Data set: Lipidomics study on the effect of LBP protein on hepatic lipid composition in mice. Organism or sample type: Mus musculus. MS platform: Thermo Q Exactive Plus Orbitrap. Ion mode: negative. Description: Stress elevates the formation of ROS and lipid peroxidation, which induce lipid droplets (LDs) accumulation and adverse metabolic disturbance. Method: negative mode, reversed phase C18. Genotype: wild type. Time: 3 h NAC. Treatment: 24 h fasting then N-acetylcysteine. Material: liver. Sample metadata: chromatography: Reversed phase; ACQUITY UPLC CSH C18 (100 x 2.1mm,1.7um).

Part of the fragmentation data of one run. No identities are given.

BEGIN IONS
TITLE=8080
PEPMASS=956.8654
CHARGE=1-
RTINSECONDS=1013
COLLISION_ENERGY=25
137.0762 16
279.2338 100
281.2486 24
310.2271 17
373.2917 17
END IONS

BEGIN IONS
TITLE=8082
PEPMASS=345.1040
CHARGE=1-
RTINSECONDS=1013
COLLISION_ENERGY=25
94.9756 21
99.9249 21
115.9198 27
202.9272 31
239.0416 56
299.0991 77
301.2346 100
END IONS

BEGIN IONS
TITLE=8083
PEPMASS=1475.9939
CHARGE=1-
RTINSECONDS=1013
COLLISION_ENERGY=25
78.9582 21
89.0189 22
126.9520 19
143.9307 19
152.9955 40
226.9188 35
279.2318 100
301.2291 49
415.2281 28
515.2872 17
539.7223 23
892.2285 18
1103.6355 22
1121.4712 22
1386.6901 21
1475.9803 43
END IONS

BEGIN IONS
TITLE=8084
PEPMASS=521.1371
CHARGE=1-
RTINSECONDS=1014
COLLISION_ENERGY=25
168.0440 41
204.7598 38
228.7957 48
301.2256 35
437.0428 62
461.0822 51
479.0903 100
497.3117 38
END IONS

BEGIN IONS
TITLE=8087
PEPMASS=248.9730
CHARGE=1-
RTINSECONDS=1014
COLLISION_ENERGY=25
112.9846 5
248.9729 100
END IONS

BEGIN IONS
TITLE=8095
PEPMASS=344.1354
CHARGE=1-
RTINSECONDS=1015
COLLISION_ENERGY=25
98.2688 39
127.6972 31
194.0192 29
300.0007 33
301.2288 100
END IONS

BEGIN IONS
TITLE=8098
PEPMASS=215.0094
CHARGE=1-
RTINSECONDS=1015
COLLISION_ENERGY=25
214.9611 1
214.9703 1
215.0093 100
215.0480 1
215.0584 1
215.1272 1
END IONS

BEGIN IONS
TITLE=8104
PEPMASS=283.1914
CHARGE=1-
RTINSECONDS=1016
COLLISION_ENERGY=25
111.9432 8
215.0092 9
221.1912 9
265.1805 20
283.1949 100
END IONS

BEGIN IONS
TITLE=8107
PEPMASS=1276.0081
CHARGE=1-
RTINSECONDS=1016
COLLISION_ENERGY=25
147.9119 7
255.2323 29
279.2330 78
281.2488 100
283.2644 20
301.2318 6
1276.0149 57
END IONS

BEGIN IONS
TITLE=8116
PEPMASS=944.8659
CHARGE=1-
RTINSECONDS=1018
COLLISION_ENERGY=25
144.8993 18
281.2495 100
283.8752 18
301.2097 39
640.1160 23
771.7784 19
END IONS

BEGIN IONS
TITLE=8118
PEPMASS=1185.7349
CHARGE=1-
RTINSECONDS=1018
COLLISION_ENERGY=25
78.9579 24
152.9953 100
172.9270 19
279.2330 55
415.2242 31
433.2365 64
456.1791 24
473.9178 21
553.4402 19
1013.2615 24
1185.7438 56
END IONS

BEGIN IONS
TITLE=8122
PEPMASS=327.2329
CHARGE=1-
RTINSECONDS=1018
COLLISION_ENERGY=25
75.0080 25
144.8883 26
283.2426 100
286.1504 27
301.2211 98
END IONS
